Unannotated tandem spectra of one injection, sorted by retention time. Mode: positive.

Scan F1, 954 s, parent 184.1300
peak_list = [(100.0756,0.19),(105.0334,0.15),(106.0367,0.09),(110.0600,0.37),(124.1120,0.04),(165.9014,0.37),(166.1226,1.00)]

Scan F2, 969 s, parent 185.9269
peak_list = [(153.9113,0.06),(167.1256,0.06),(167.9171,1.00),(168.1018,0.10),(169.9061,0.11),(171.9219,0.05),(181.9174,0.06),(185.9277,0.38)]

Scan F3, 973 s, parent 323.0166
peak_list = [(223.0389,0.01),(251.0340,0.15),(295.0237,0.20),(304.0241,0.05),(305.0273,0.01),(323.0185,1.00)]

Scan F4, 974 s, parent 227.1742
peak_list = [(100.1119,0.04),(169.9300,0.05),(209.8735,0.05),(210.1681,1.00)]

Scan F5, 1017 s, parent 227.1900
peak_list = [(100.1120,0.12),(209.1647,1.00)]

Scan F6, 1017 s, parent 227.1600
peak_list = [(100.1121,0.11),(209.1647,1.00)]

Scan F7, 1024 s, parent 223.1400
peak_list = [(96.0807,1.00),(98.0599,0.05),(154.0862,0.06),(195.1491,0.10),(205.1334,0.86),(206.1174,0.05),(207.0322,0.04),(223.1440,0.63)]

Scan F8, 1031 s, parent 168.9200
peak_list = [(98.0965,0.05),(100.0756,0.09),(102.9848,0.10),(111.0437,0.04),(112.0756,0.15),(119.9509,0.05),(123.0803,0.13),(124.0756,0.15),(125.9735,0.13),(127.0390,0.07),(136.0633,0.11),(140.1066,0.05),(141.1020,0.04),(148.0406,0.66),(149.0482,0.06),(149.9062,0.07),(150.0909,0.05),(150.9144,0.44),(151.0753,0.27),(151.1116,0.06),(152.1070,0.10),(157.0458,1.00),(166.0515,0.07)]

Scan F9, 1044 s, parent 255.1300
peak_list = [(139.0866,0.05),(182.1174,0.04),(209.1648,1.00),(210.1125,0.57),(210.1681,0.24),(213.0959,0.07),(227.1754,0.09),(237.1233,0.22),(238.1073,0.13),(245.1296,0.06)]

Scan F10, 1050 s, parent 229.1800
peak_list = [(100.1120,0.05),(102.9846,0.04),(209.1646,0.28),(211.1714,1.00)]

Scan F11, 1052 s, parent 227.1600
peak_list = [(100.1121,0.11),(209.1647,1.00)]

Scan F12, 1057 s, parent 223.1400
peak_list = [(96.0807,1.00),(98.0599,0.04),(154.0862,0.05),(195.1491,0.09),(205.1334,0.85),(206.1175,0.06),(223.1440,0.76)]

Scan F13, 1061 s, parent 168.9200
peak_list = [(100.0391,0.06),(102.9848,0.07),(112.0758,0.06),(123.0805,0.05),(124.0752,0.05),(125.9738,0.06),(127.0389,0.07),(136.0630,0.05),(148.0406,0.45),(149.9063,0.06),(150.9144,0.28),(151.0753,0.14),(151.0866,0.31),(152.0944,1.00),(157.0459,0.68),(166.0509,0.06)]

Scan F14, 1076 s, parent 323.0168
peak_list = [(223.0388,0.01),(251.0339,0.14),(276.0923,0.02),(295.0237,0.19),(304.0240,0.06),(305.0276,0.01),(323.0184,1.00)]

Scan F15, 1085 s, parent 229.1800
peak_list = [(100.1119,0.06),(102.9847,0.08),(120.0233,0.04),(151.0389,0.13),(209.1647,0.34),(211.1715,1.00)]

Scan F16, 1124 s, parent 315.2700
peak_list = [(214.1438,0.14),(217.0145,0.11),(227.1755,1.00),(240.9671,0.36),(241.0034,0.36),(242.0330,0.07),(252.8283,0.19),(269.1859,0.09),(270.1534,0.10),(270.8391,0.11),(281.1857,0.08),(296.8873,0.04),(297.0299,0.09),(297.1797,0.05),(298.1655,0.06)]

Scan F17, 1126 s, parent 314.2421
peak_list = [(214.1440,0.08),(225.1596,0.15),(226.1642,0.04),(228.1469,0.09),(230.1621,0.05),(240.9672,0.08),(241.0031,0.09),(252.8282,0.20),(254.1382,0.07),(269.1494,1.00),(270.8388,0.17),(295.8371,0.12),(295.9209,0.05),(296.0806,0.20),(296.1598,0.14),(296.1953,0.06),(296.8863,0.06),(297.1440,0.20),(297.1817,0.09)]

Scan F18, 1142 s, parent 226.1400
peak_list = [(79.8696,0.04),(100.1121,0.24),(209.1648,1.00)]

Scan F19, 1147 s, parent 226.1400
peak_list = [(100.1121,0.18),(115.9586,0.04),(174.1389,0.04),(209.1649,1.00),(210.1483,0.05)]

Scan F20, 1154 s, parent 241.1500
peak_list = [(113.1073,0.06),(114.0913,0.48),(128.0707,0.11),(143.1179,0.06),(205.1336,0.06),(206.1177,0.04),(223.1441,0.76),(224.1281,1.00)]

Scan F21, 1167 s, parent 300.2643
peak_list = [(83.8684,0.05),(87.9720,0.06),(118.9065,0.05),(136.0621,0.09),(156.1739,0.06),(199.9766,0.28),(202.0008,0.10),(208.0308,0.05),(214.8810,0.06),(225.1598,0.43),(227.1756,0.40),(227.8938,0.15),(231.9197,0.06),(235.9536,0.08),(258.1295,0.07),(260.2106,0.05),(281.9396,0.14),(282.0392,0.05),(282.0910,0.06),(282.1412,0.11),(282.1820,0.13),(282.8312,0.09),(282.9243,0.17),(282.9549,0.05),(283.1289,1.00),(283.1655,0.56),(283.8610,0.11),(297.9989,0.05)]

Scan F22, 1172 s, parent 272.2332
peak_list = [(128.1436,0.07),(215.1388,0.05),(227.1392,0.10),(237.1957,0.05),(241.1549,0.05),(253.8971,0.07),(254.1033,0.06),(254.1221,0.04),(254.1497,0.17),(254.1865,0.09),(254.8764,0.07),(255.1337,0.07),(255.1704,1.00),(255.2076,0.07)]

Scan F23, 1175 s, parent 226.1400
peak_list = [(85.8861,0.04),(92.0856,0.04),(100.1122,0.16),(175.9549,0.04),(191.7855,0.05),(209.1357,0.06),(209.1648,1.00),(223.0465,0.04)]

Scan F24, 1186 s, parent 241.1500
peak_list = [(113.1074,0.06),(114.0914,0.62),(128.0707,0.13),(143.1179,0.05),(205.1336,0.06),(206.1176,0.06),(223.1441,0.73),(224.1281,1.00)]

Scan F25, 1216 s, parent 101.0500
peak_list = [(58.0421,0.61),(58.0799,0.65),(69.0810,0.72),(93.0573,1.00),(94.9265,0.63)]

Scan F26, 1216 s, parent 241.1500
peak_list = [(114.0914,0.25),(128.0707,0.07),(143.1179,0.05),(205.1337,0.05),(223.1442,0.72),(224.1281,1.00)]

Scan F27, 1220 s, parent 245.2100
peak_list = [(100.1121,0.08),(209.1649,0.97),(210.1683,0.13),(227.1755,1.00),(228.1789,0.15)]

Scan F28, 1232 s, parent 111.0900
peak_list = [(56.9716,0.36),(72.9182,0.39),(73.9411,0.34),(76.1107,0.41),(81.0919,0.41),(83.0490,1.00)]

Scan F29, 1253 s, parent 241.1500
peak_list = [(114.0914,0.17),(128.0707,0.06),(143.1180,0.05),(205.1337,0.05),(222.9929,0.05),(223.1157,0.11),(223.1442,0.64),(224.1282,1.00)]

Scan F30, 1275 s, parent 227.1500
peak_list = [(100.1121,0.11),(209.1647,1.00)]

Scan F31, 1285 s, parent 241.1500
peak_list = [(114.0914,0.15),(128.0706,0.06),(143.1180,0.05),(205.1336,0.04),(223.1159,0.11),(223.1442,0.56),(224.1282,1.00)]

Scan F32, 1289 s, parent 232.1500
peak_list = [(172.1333,0.17),(196.1333,0.20),(214.1068,0.05),(214.1439,1.00),(215.1472,0.19)]

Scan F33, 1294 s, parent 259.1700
peak_list = [(114.0914,0.21),(114.1277,0.10),(127.0866,0.05),(128.0707,0.08),(142.0864,0.07),(175.0867,0.10),(176.0945,0.09),(177.1022,0.05),(209.1649,0.13),(223.1806,0.09),(224.1283,0.07),(227.1756,0.12),(241.1265,0.44),(241.1548,0.81),(241.1909,0.10),(242.1387,1.00),(242.1582,0.34)]

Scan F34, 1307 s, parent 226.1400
peak_list = [(100.1121,0.11),(209.1352,0.06),(209.1649,1.00),(210.1504,0.05)]

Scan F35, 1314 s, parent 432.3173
peak_list = [(208.9535,0.14),(210.9504,0.19),(318.9216,0.15),(319.9252,0.07),(320.9191,1.00),(321.9221,0.11),(322.9162,0.75),(414.0802,0.69)]

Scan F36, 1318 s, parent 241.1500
peak_list = [(114.0914,0.15),(128.0707,0.06),(222.9595,0.04),(223.1442,0.45),(224.1282,1.00)]

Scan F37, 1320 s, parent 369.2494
peak_list = [(210.1487,0.04),(225.1598,0.63),(226.1633,1.00),(227.1756,0.05),(244.2023,0.10),(284.1629,0.04),(336.2285,0.16),(352.1852,0.10),(352.2254,0.04),(353.2165,0.05),(353.2548,0.62)]

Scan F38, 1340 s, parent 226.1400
peak_list = [(100.1120,0.11),(186.8983,0.04),(209.1648,1.00)]

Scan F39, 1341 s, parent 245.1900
peak_list = [(100.0757,0.09),(209.1649,0.12),(227.1391,0.07),(227.1755,0.11),(228.1231,0.20),(228.1594,1.00)]

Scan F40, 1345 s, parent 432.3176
peak_list = [(208.9534,0.15),(210.9505,0.20),(318.9220,0.13),(319.9253,0.06),(320.9192,1.00),(321.9224,0.12),(322.9163,0.66),(387.2221,0.06),(413.8167,0.04),(414.0803,0.94),(415.0817,0.06)]

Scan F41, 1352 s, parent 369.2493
peak_list = [(209.1649,0.04),(225.1598,0.54),(226.1632,1.00),(244.2015,0.06),(284.1634,0.14),(336.2279,0.16),(352.1855,0.07),(352.2235,0.06),(353.2547,0.39)]

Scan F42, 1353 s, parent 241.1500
peak_list = [(114.0914,0.21),(128.0706,0.08),(222.9594,0.06),(222.9929,0.04),(223.1442,0.56),(224.1282,1.00)]

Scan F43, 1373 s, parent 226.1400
peak_list = [(100.1122,0.10),(185.0348,0.04),(209.1649,1.00)]

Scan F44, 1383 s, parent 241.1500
peak_list = [(96.0807,0.05),(114.0913,0.29),(128.0706,0.16),(143.1178,0.05),(205.1334,0.05),(222.9595,0.05),(223.1148,0.05),(223.1441,0.64),(224.1281,1.00)]

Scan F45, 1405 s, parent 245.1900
peak_list = [(100.0757,0.09),(209.1649,0.12),(227.1390,0.04),(227.1755,0.08),(228.1231,0.24),(228.1594,1.00)]

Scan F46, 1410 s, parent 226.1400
peak_list = [(100.1120,0.05),(209.1648,1.00),(210.1487,0.04)]

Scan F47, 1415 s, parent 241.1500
peak_list = [(96.0807,0.04),(114.0914,0.28),(128.0707,0.10),(143.1179,0.05),(205.1335,0.07),(222.9593,0.09),(222.9930,0.05),(223.1156,0.06),(223.1441,0.75),(224.1281,1.00),(224.1476,0.53)]

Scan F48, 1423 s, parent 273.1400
peak_list = [(114.0914,0.06),(128.0706,0.09),(128.1434,0.13),(145.0972,0.05),(237.1962,0.06),(238.1073,0.12),(255.1340,0.83),(255.1705,0.08),(255.2070,0.08),(256.1180,1.00),(256.1738,0.17)]

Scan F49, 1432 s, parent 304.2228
peak_list = [(87.9412,0.23),(100.1151,0.25),(123.1162,0.30),(143.1319,0.23),(161.1115,0.25),(164.9468,0.21),(175.1934,0.22),(204.0446,0.45),(211.9733,0.23),(214.0777,0.25),(215.0489,0.21),(220.0391,0.56),(222.0832,0.24),(232.0389,0.69),(248.0342,0.28),(258.1532,0.59),(259.1398,0.24),(262.8573,0.26),(276.0289,1.00),(276.1336,0.25),(283.9344,0.24),(286.1286,0.62),(286.1754,0.41),(286.7903,0.27),(286.8962,0.26),(295.9031,0.24)]

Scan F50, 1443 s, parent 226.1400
peak_list = [(100.1121,0.13),(199.1803,0.05),(209.1649,1.00)]

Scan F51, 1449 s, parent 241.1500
peak_list = [(96.0807,0.04),(114.0914,0.22),(128.0706,0.06),(143.1179,0.05),(199.1159,0.07),(205.1335,0.06),(213.1598,0.05),(222.9595,0.08),(223.1441,0.70),(224.1281,1.00),(224.1475,0.58)]

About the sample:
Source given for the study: environmental samples
Mass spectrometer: LTQ Orbitrap Velos Pro
Preparation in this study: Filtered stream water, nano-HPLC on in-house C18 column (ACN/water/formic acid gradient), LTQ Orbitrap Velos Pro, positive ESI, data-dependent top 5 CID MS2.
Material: stream water
Time: day 0
Health: hydraulic fracturing impacted
Setting: Laurel stream
Microcosm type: abiotic
Treatment: DBNPA biocide
Title: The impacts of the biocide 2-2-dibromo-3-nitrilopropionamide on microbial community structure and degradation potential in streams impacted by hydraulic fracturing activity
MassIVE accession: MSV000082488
